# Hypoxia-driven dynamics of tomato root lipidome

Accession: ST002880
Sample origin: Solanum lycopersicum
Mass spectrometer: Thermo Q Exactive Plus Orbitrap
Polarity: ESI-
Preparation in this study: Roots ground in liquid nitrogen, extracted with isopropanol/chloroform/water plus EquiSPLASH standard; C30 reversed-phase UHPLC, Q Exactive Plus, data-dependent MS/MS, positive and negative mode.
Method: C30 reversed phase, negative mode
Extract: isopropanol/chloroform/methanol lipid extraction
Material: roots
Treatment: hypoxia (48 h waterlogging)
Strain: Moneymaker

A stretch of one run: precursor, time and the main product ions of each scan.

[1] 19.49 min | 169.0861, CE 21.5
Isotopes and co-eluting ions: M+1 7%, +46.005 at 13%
strong (>30%): 125.0959 169.0861
medium (5-30%): 60.0482 125.0595

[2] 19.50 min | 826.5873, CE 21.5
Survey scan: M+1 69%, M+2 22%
strong (>30%): 69.0088 115.9194 158.9744
medium (5-30%): 100.9324

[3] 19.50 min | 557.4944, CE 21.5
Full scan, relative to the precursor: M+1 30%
strong (>30%): 557.4930
weak (<5%): 61.9448 95.1020 121.8920 162.1585 225.1272 338.2132 513.5027

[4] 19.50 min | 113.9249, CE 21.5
strong (>30%): 68.9942 69.9976 113.9249
medium (5-30%): 97.9300
weak (<5%): 59.0485

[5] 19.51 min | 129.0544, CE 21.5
strong (>30%): 55.0567 85.0279 99.9244 120.1508 126.0152 129.0546

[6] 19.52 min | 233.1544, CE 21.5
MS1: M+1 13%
strong (>30%): 233.1543
weak (<5%): 83.0487 109.9352 193.0418 201.9412

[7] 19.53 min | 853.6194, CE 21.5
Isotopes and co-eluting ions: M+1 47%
strong (>30%): 69.0100 69.0142
medium (5-30%): 153.8279 253.0075 275.2652 277.2162 514.9894 853.6178

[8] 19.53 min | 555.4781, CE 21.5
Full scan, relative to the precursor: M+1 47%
strong (>30%): 555.4781
weak (<5%): 83.1023 99.9121 160.1035 290.8683 511.4859 552.3215

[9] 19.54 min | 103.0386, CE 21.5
strong (>30%): 57.0331 103.0386
medium (5-30%): 52.0578 59.0487 100.9243

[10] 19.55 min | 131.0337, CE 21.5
strong (>30%): 87.0438 99.9243 113.9250
medium (5-30%): 85.0649 129.0701 131.0337

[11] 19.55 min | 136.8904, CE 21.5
strong (>30%): 136.8906
medium (5-30%): 93.0331 93.0442 119.0486

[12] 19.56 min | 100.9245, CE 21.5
strong (>30%): 99.9243 100.9245 100.9321
medium (5-30%): 100.9441

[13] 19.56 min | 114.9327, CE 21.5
strong (>30%): 68.9942 99.9243 114.9327
medium (5-30%): 97.9299

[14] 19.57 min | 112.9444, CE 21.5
strong (>30%): 68.9942

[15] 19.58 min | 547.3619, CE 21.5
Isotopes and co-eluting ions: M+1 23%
strong (>30%): 112.9842
medium (5-30%): 68.9943
weak (<5%): 222.7431 273.1169

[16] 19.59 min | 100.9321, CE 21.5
strong (>30%): 100.9321
weak (<5%): 70.8866 70.8908

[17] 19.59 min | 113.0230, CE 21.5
strong (>30%): 68.9942

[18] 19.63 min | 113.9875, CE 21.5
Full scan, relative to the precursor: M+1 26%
strong (>30%): 68.9942 69.9976
medium (5-30%): 97.9299 113.9876
weak (<5%): 57.0330

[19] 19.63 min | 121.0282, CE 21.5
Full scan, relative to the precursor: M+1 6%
strong (>30%): 121.0281
weak (<5%): 60.0554 109.1426

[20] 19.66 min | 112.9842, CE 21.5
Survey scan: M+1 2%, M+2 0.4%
strong (>30%): 68.9942
medium (5-30%): 112.9842

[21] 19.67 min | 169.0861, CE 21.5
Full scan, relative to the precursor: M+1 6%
strong (>30%): 125.0957 169.0860
medium (5-30%): 66.9181 71.0488 118.0247

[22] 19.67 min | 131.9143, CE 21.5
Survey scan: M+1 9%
strong (>30%): 115.9194
medium (5-30%): 99.9244 100.9321
weak (<5%): 86.0879 96.0060

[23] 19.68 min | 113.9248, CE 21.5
strong (>30%): 68.9942 69.9976 113.9248
weak (<5%): 59.0489

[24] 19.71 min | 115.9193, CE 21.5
strong (>30%): 115.9193
medium (5-30%): 99.9243

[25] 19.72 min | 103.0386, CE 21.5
strong (>30%): 57.0331 103.0384
medium (5-30%): 59.0485 100.9242

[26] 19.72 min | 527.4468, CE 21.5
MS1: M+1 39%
strong (>30%): 527.4471
medium (5-30%): 70.9494
weak (<5%): 70.9451 89.0727

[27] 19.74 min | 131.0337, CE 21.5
strong (>30%): 85.0645 87.0437 99.9244 113.0233 113.9251 131.0338

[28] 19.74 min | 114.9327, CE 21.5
strong (>30%): 68.9942 99.9243 114.9327
medium (5-30%): 97.9299
weak (<5%): 93.9263

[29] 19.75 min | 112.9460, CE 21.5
strong (>30%): 68.9942

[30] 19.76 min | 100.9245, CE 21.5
strong (>30%): 69.0280 100.9245
weak (<5%): 85.1144

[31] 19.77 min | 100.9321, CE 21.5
strong (>30%): 100.9321
weak (<5%): 85.1183

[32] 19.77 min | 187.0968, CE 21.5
strong (>30%): 125.0957 187.0969
medium (5-30%): 142.8970 143.8976 158.8920 159.8928
weak (<5%): 74.9530 93.1106 98.9377 106.9511 125.0593 139.1739

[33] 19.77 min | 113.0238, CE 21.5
strong (>30%): 68.9942

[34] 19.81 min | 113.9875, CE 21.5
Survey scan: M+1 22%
strong (>30%): 68.9942 69.9976
medium (5-30%): 97.9298 113.9875

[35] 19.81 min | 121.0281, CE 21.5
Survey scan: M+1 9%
strong (>30%): 121.0282
medium (5-30%): 70.9796
weak (<5%): 60.1416 60.1446 62.6892 66.1787 69.1951 98.5468 99.6007 108.5041 117.3798

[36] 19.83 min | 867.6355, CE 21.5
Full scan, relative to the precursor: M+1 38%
strong (>30%): 247.8795 385.4312 399.2624 444.3061 464.8751 587.7268 641.1855

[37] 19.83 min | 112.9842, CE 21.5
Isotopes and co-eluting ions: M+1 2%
strong (>30%): 68.9942
medium (5-30%): 112.9842
weak (<5%): 69.2494

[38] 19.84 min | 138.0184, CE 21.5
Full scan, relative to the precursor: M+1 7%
strong (>30%): 69.0218 138.0183
medium (5-30%): 69.0260 108.0197
weak (<5%): 109.0315

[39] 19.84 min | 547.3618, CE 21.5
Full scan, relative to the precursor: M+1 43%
strong (>30%): 112.9841
medium (5-30%): 68.9941
weak (<5%): 176.9944 212.8148

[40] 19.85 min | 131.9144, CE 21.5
strong (>30%): 115.9193
medium (5-30%): 70.8480 99.9243 100.9322
weak (<5%): 70.8522

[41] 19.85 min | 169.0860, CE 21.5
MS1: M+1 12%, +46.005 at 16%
strong (>30%): 125.0958 169.0863
medium (5-30%): 54.0290 66.9987 125.0592

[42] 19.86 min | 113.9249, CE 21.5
strong (>30%): 68.9942 69.9976 113.9248
medium (5-30%): 97.9299

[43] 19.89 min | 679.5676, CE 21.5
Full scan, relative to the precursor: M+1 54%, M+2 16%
strong (>30%): 679.5671
weak (<5%): 63.0839 319.7021 332.6604 348.0305 539.3698 545.5870

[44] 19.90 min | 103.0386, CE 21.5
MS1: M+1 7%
strong (>30%): 57.0331 103.0385
medium (5-30%): 59.0486 100.9245

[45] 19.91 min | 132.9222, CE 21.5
strong (>30%): 115.9193
medium (5-30%): 100.9322 132.9221
weak (<5%): 116.9198

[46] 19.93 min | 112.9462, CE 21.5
strong (>30%): 68.9942

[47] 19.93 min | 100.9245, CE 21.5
strong (>30%): 100.9245
weak (<5%): 74.9782

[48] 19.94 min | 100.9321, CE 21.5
strong (>30%): 99.9243 100.9245 100.9321
medium (5-30%): 100.9443
weak (<5%): 100.9653

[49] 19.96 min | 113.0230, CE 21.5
strong (>30%): 68.9942

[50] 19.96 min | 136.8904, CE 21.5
strong (>30%): 136.8906
medium (5-30%): 93.0330 93.0443

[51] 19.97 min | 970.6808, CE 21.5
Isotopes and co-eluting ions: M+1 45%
strong (>30%): 112.9842
medium (5-30%): 68.9941

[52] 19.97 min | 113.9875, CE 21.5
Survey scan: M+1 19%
strong (>30%): 68.9942 69.9976
medium (5-30%): 97.9299 113.9875
weak (<5%): 59.0487

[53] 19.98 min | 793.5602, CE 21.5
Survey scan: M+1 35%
strong (>30%): 112.9842
medium (5-30%): 68.9942 679.5681
weak (<5%): 561.4960

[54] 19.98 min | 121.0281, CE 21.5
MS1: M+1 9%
strong (>30%): 121.0281
medium (5-30%): 70.9811
weak (<5%): 59.8879 94.0283

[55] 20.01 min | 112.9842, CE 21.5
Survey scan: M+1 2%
strong (>30%): 68.9942
medium (5-30%): 112.9842

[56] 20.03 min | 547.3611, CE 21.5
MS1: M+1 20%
strong (>30%): 112.9842
medium (5-30%): 68.9942
weak (<5%): 55.9968 123.0087 145.9416 161.1543 169.9423

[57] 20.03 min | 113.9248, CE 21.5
strong (>30%): 68.9942 69.9976 113.9248
medium (5-30%): 97.9300
weak (<5%): 57.0328

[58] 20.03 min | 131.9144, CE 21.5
strong (>30%): 115.9193
medium (5-30%): 99.9243 100.9322

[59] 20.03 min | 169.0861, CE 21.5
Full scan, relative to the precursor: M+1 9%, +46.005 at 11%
strong (>30%): 125.0959
medium (5-30%): 71.0489 76.9819 97.0644 105.9743 125.0598 135.9702 169.0855

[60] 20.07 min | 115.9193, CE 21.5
strong (>30%): 115.9193
medium (5-30%): 99.9243
